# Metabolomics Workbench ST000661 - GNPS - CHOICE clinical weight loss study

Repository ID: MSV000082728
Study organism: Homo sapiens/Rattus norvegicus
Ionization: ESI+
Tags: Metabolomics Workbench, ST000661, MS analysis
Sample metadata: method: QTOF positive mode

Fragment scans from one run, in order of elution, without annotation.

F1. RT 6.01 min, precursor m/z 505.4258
505.4289:100 447.3791:11 445.3691:58 427.3626:8 403.3572:36 399.3745:26 277.2178:8 169.0919:5 167.0688:13 165.1612:7 165.0917:13 137.0636:5 127.0385:23 125.0625:4

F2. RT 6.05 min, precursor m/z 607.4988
607.4970:52 589.4835:100 277.2140:13

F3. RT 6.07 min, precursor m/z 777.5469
637.4953:12 636.5383:16 636.5102:33 605.5397:70 605.4825:62 594.5449:16 592.5785:22 592.5364:100 578.5323:16 578.5137:20 521.3493:65 467.3692:34 293.2089:14 184.0744:31

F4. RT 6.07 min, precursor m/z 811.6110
809.0000:8 793.5884:6 724.4933:10 628.5363:21 627.5323:12 626.5219:100 625.5208:11 604.5372:10 262.0481:6 207.9978:16 186.0774:6 185.0738:7 184.0733:46

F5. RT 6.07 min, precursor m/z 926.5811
926.5856:26 732.5550:100 184.0732:13

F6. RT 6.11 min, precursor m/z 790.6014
732.5533:79 649.5190:9 605.5413:100 604.5356:23 603.5345:13 184.0732:26

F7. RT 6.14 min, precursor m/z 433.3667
433.3666:100 415.3533:11 391.3560:27 239.0916:10 239.0014:13 237.0882:5 197.0405:5 196.0383:3 195.0354:23 167.0698:14 164.0706:3 139.0760:11 125.0591:20 116.9686:5

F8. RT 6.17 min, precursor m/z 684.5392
684.5372:100 649.5120:36 633.5214:50 589.4760:20 573.4882:52 545.4600:14 429.0805:24 393.2662:60 377.2646:11 355.2889:64 341.0128:11 277.2168:31 264.2656:18 261.2189:11

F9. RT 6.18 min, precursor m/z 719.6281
701.5868:5 186.0777:13 185.0761:32 184.0735:100

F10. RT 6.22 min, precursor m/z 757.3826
502.3398:10 496.3256:5 184.0725:100

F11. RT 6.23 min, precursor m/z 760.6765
758.1616:10 186.0774:19 185.0757:44 184.0733:100 124.9997:5

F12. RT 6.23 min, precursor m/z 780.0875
760.5778:50 759.6140:8 759.5732:100 758.5889:8 758.5743:24 758.5481:21 597.4818:17 185.0756:12 184.0756:61

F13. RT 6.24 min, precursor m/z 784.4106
782.0956:5 186.0773:8 185.0762:27 184.0734:100

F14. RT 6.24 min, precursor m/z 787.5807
785.1085:11 769.6010:5 744.4556:5 646.4816:40 603.5358:17 602.5186:100 601.5250:32 578.5244:5 350.2700:7 187.0804:11 186.0777:28 185.0743:15 184.0741:65

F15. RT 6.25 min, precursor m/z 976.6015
976.6024:22 782.5707:100 184.0736:12

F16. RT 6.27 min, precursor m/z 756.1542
184.0865:20 184.0728:100 166.0614:5

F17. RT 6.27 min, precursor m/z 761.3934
186.0785:24 185.0763:34 184.0732:100 124.9995:4

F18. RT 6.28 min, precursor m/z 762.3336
759.5846:5 758.5586:5 719.4745:9 577.5197:89 186.0773:23 185.0752:36 184.0737:100

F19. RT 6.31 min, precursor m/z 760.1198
185.0757:15 184.0730:100 124.9995:5

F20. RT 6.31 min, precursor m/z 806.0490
806.0609:19 786.6009:37 785.6040:28 785.5715:47 784.5794:84 780.5682:28 747.5654:68 747.4767:100 746.4705:36 622.4697:8 184.0718:84

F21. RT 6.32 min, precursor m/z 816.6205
809.5908:5 758.5682:100 631.5530:53 630.5538:17 629.5520:6 184.0729:32

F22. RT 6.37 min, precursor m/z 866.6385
866.6378:25 808.5890:100 184.0732:16

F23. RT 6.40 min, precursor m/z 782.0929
638.2537:5 579.5713:21 576.4936:5 575.4982:5 431.1844:23 319.2036:12 184.0733:100

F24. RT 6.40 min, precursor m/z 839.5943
654.5518:100 653.5478:10 184.0735:5

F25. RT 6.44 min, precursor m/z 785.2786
782.0988:7 185.0766:7 184.0732:100 125.0002:6

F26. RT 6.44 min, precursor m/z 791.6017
650.5199:10 606.5540:100 605.5502:12

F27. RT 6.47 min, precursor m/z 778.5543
778.5463:65 637.5222:39 579.5345:100 184.0741:7

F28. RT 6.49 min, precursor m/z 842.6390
784.5851:44 657.5724:100 656.5711:17 655.5652:15 184.0732:6

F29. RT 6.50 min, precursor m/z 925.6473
907.7009:15 907.6544:5 840.6768:7 731.6083:100 643.4385:5 615.4971:5 562.4503:4 184.0728:19

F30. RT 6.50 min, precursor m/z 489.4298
489.4294:100 447.3840:38 447.3637:8 429.3724:69 411.3637:12 403.3940:14 401.3731:19 387.3593:28 177.0940:13 169.0851:16 163.1102:5 151.0911:5 151.0731:15 137.0962:7

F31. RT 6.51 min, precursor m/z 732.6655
185.0761:20 184.0736:100

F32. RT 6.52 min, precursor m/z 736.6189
734.2339:7 186.0779:18 185.0764:39 184.0740:100 125.0002:4

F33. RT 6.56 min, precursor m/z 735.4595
733.2447:6 185.0758:27 184.0735:100 124.9998:5

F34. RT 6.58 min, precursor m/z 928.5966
928.6018:22 734.5704:100 184.0730:12

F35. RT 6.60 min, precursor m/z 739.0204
407.3255:13 186.0793:17 185.0772:33 184.0746:100

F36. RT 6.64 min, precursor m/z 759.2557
759.2583:15 757.6042:10 735.5688:12 185.0792:10 184.0733:100 124.9980:4

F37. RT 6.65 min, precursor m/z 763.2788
761.5914:7 760.5828:24 186.0783:11 185.0761:26 184.0731:100 125.0005:7

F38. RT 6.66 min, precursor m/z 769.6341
760.5882:5 628.5356:61 627.5291:5 185.0761:14 184.0733:100

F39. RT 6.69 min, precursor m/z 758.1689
739.6064:12 605.5121:6 184.0736:100 124.9986:6

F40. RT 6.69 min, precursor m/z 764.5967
764.5985:100 762.1877:1 761.5906:5 623.5165:1 579.5835:1 579.5348:18 187.0810:1 186.0776:5 185.0760:9 184.0738:18 125.0004:1

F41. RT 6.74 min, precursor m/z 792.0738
783.6107:10 783.5579:6 724.4956:12 651.5348:97 607.5648:10 606.5524:100 605.5514:10 600.5046:6 184.0736:16

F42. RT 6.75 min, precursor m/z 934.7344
934.7308:100 899.6963:15 881.6873:13 865.6896:5 799.6085:3 775.5724:7 765.5903:3 643.4581:18 605.4765:19 589.4814:11 587.4664:3 293.2111:7 277.2173:3 184.0728:4

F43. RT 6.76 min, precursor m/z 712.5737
712.5717:100 694.5700:12 677.5288:26 661.5400:21 589.4833:61 573.4891:30 532.5292:8 421.2938:37 405.3019:15 383.3139:38 277.2156:18 265.2859:8 261.2243:17 139.1154:8

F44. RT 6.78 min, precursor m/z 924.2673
924.2694:100 889.2328:27 577.1321:9 503.1063:12 445.1178:19 429.0901:39 371.0999:45 355.0728:47 341.0157:12 297.0787:3 281.0472:15 267.0002:6 223.0634:5 184.0749:4

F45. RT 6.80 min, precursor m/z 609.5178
609.5223:100 305.2825:7 282.2792:4 269.2267:3 264.2698:54 252.2706:15 189.1636:3 187.1474:2 121.1024:2 95.0884:3

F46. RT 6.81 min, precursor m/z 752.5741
611.5382:100 392.2848:12 391.2807:22 390.2769:11 363.2804:19 362.2785:32 361.2736:19

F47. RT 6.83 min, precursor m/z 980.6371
980.6312:21 786.6014:100 184.0739:16

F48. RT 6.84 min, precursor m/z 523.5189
523.5190:100 521.7930:6 505.5087:3 283.2875:12 267.2796:17 266.2735:33 265.2941:8 265.2708:33 264.2715:24 253.2664:4 135.1205:2 57.0760:3

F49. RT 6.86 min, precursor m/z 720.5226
615.4990:7 579.5255:100 578.5231:23 577.5176:19 185.0756:9 184.0734:94

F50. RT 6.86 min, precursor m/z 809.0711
809.0798:17 806.0026:5 788.6021:5 749.5070:100 625.5194:80 603.5404:20 465.2326:5 184.0732:25 146.9813:14 86.0988:4

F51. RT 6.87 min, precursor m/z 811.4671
809.0313:6 185.0764:15 184.0738:100

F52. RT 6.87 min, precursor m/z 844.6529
844.6483:15 786.6002:100 703.5660:8 184.0734:15

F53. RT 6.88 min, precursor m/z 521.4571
521.4566:100 519.8064:2 503.4993:3 283.2812:4 282.2809:2 265.2723:18 264.2695:14 253.2696:1 252.2675:2 183.1761:1 95.0888:1 85.1065:1 83.0873:1 81.0716:1

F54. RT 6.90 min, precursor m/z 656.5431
656.5430:100 639.5034:9 621.5366:5 621.4886:15 591.3678:15 495.4383:5 467.4095:8 467.3752:8 383.2797:6 361.2718:12 337.2718:11 335.2566:22 311.2563:5 309.0481:11

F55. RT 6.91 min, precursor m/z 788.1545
185.0764:16 184.0735:100 125.0003:5

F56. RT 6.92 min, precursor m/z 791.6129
748.4977:12 650.5184:22 606.5521:100 605.5485:11

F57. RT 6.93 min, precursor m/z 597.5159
580.4754:6 520.4437:74 492.4130:88 491.4156:14 408.3205:88 407.3152:37 380.2875:100 379.2860:58 300.2258:79 299.2223:77 293.2848:5 264.2404:14 263.2360:14 95.0878:5

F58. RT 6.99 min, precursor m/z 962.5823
962.5813:100 927.7331:9 926.7258:5 909.7016:6 893.7401:12 893.7081:9 809.6339:10 768.5536:83 644.4670:6 627.5349:95 545.3817:6 533.4163:5 517.4136:7 195.0364:17

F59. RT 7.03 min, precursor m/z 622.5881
622.5839:4 620.5421:6 605.4788:19 545.4581:49 379.2841:100 325.2389:70 263.2359:7

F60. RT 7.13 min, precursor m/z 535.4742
517.5173:17 505.5173:5 283.2822:11 282.2798:12 265.2720:100 264.2690:93 253.2718:10 252.2675:10

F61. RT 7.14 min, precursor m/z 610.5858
593.5023:32 575.4940:100 339.2807:27 338.2776:34 337.2744:15 313.2650:20 312.2614:36 311.2591:20 59.0642:4

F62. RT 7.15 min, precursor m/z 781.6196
781.6135:100 763.5897:2 722.5451:15 640.5664:3 612.5370:2 598.5540:10 527.3703:2 492.3423:1 392.3059:2 392.2830:1 391.3103:3 391.2838:2 390.3072:5 389.3081:2

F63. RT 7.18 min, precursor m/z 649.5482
649.5450:100 380.2948:28 354.2746:16 264.2664:5 59.0720:4 59.0623:19

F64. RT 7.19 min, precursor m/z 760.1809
618.5503:5 337.2735:4 185.0787:5 184.0729:100

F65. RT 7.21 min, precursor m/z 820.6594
802.6553:8 785.6223:5 762.5976:100 679.5652:38 613.4821:5 184.0735:31

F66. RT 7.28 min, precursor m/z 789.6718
787.1176:11 185.0756:32 184.0733:100 124.9997:6

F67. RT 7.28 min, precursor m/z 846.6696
828.6682:8 789.6120:5 788.6175:100 705.5836:5 184.0730:23

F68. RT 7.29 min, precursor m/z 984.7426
984.7448:100 966.7427:2 966.7191:3 915.7073:3 899.7172:4 815.6268:2 790.6227:37 789.6243:11 788.6302:3 788.6036:2 515.3778:2 491.3719:3 337.2769:2 184.0720:3

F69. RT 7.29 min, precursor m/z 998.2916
998.2905:100 995.0957:7 963.2865:5 963.2474:10 725.1730:3 503.1123:16 445.1169:18 429.0886:18 371.1011:28 355.0727:23 341.0181:12 281.0496:12 266.9978:3 149.0486:3

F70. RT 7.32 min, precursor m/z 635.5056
618.5179:62 600.5070:100 340.2930:7 339.2902:7 338.2783:66 337.2747:60 336.2622:6 335.2578:5

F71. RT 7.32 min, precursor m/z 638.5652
621.5302:94 621.3127:11 620.5155:8 603.5142:100 600.5181:22 600.4919:18 341.2853:24 340.2883:46 339.2801:67 338.2769:68 337.2744:60 336.2634:7 311.2925:13 283.2672:15

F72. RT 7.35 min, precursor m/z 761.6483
761.6483:100 589.4805:2 505.3553:2 185.0764:2 184.0730:36

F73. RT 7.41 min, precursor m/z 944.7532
944.7496:100 926.7242:6 909.7125:15 891.7048:30 875.7106:25 873.6937:6 809.6270:11 791.6196:12 769.5981:9 627.4641:5 615.4958:7 597.4861:9 529.3901:7 489.3560:5

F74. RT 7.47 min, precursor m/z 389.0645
389.0665:5 371.0551:17 195.0364:100 134.9790:5 116.9683:33

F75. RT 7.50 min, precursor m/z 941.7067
941.7073:100 923.6943:9 905.6875:2 853.6184:34 835.6094:10 823.6072:3 781.5229:2 765.5291:9 753.5288:3 701.5003:1

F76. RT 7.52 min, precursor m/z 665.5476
647.6196:9 605.4484:17 575.5026:66 339.2900:100 337.2757:10 313.2749:9 311.2584:81 293.1773:8 265.2533:13 237.2211:10 149.1331:10 135.1184:8 121.1025:17 59.0648:19

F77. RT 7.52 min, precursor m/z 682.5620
682.5669:100 647.5169:11 575.4975:8 563.5128:4 549.4868:61 437.3254:10 423.3071:5 411.3271:4 411.3081:11 409.2983:15 383.2814:11 309.0414:3

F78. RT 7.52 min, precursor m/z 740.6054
740.5986:100 705.5614:3 681.4681:3 599.5034:13 577.5328:7 575.5007:7 551.4998:22 467.3341:9 449.3273:3 449.2885:3 379.2776:4 337.2803:3 337.2712:3 313.2708:8

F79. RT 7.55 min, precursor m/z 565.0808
565.0772:6 371.0548:100 329.0073:14 310.9982:6 195.0353:27 116.9675:4

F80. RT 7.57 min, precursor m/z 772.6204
754.6052:7 631.5657:100 184.0734:26

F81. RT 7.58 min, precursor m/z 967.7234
967.7222:100 949.7092:12 931.6993:2 879.6324:37 861.6203:11 849.6210:3 807.5403:2 791.5438:9 779.5410:2 766.6053:2 739.5132:2 727.5106:4

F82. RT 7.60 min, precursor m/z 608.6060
573.4877:14 552.3345:90 551.3243:17 496.2699:100 495.2641:24 440.2064:37 439.2008:18 384.1428:10 383.1404:8 337.2754:10 328.0782:8 327.0790:7 313.2733:9 264.2705:5

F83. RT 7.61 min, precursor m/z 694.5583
694.5570:100 686.4351:6 579.5343:54 575.5020:79 573.6650:3 421.2943:31 397.2960:16 337.2733:4 313.2723:6 263.2391:4

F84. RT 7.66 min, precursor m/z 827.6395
827.6427:100 813.6853:2 809.6766:2 809.6336:15 791.6230:2 768.5531:2 655.5313:1 639.5460:1 615.4988:2 545.3843:11 533.4189:3 527.3742:3 277.2178:1 184.0735:9

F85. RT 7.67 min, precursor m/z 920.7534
920.7512:100 885.7123:9 867.7081:32 851.7128:34 849.7000:10 785.6312:14 767.6119:19 727.5877:7 611.4695:7 573.4872:13 529.3911:11 489.3552:10 467.3744:12 261.2206:5

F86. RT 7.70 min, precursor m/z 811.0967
751.5828:100 750.5798:34 627.5922:62 626.5846:45 587.5975:4 184.0729:11

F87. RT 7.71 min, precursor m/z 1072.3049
1072.3094:100 1037.2770:20 877.7197:4 519.1390:4 503.1094:4 445.1217:18 429.0897:14 371.1016:23 355.0689:24 341.0200:6 281.0483:8 266.9961:3 223.0658:4 221.0816:2

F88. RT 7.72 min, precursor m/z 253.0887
253.0890:5 195.0352:100 134.9785:5 116.9681:79 59.0638:46

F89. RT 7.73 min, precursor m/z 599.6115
582.5206:6 564.5053:100 340.2935:17 339.2889:13 326.2781:7 325.2745:5 314.2750:7 313.2733:6 300.2622:14 299.2573:12

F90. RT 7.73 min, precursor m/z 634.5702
634.5741:46 634.5615:45 617.5143:75 616.5100:9 602.5060:12 599.5103:79 528.4843:9 406.2983:10 339.2865:22 337.2755:100 264.2768:10 261.2195:12 252.2667:8 245.2222:12

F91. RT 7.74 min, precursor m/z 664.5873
664.5821:100 647.5468:43 646.6121:16 629.5635:8 629.5417:28 608.3984:43 552.3286:35 496.2666:31 440.2044:12 366.3083:16 339.2753:12 338.2771:12 337.2741:7 264.2697:9
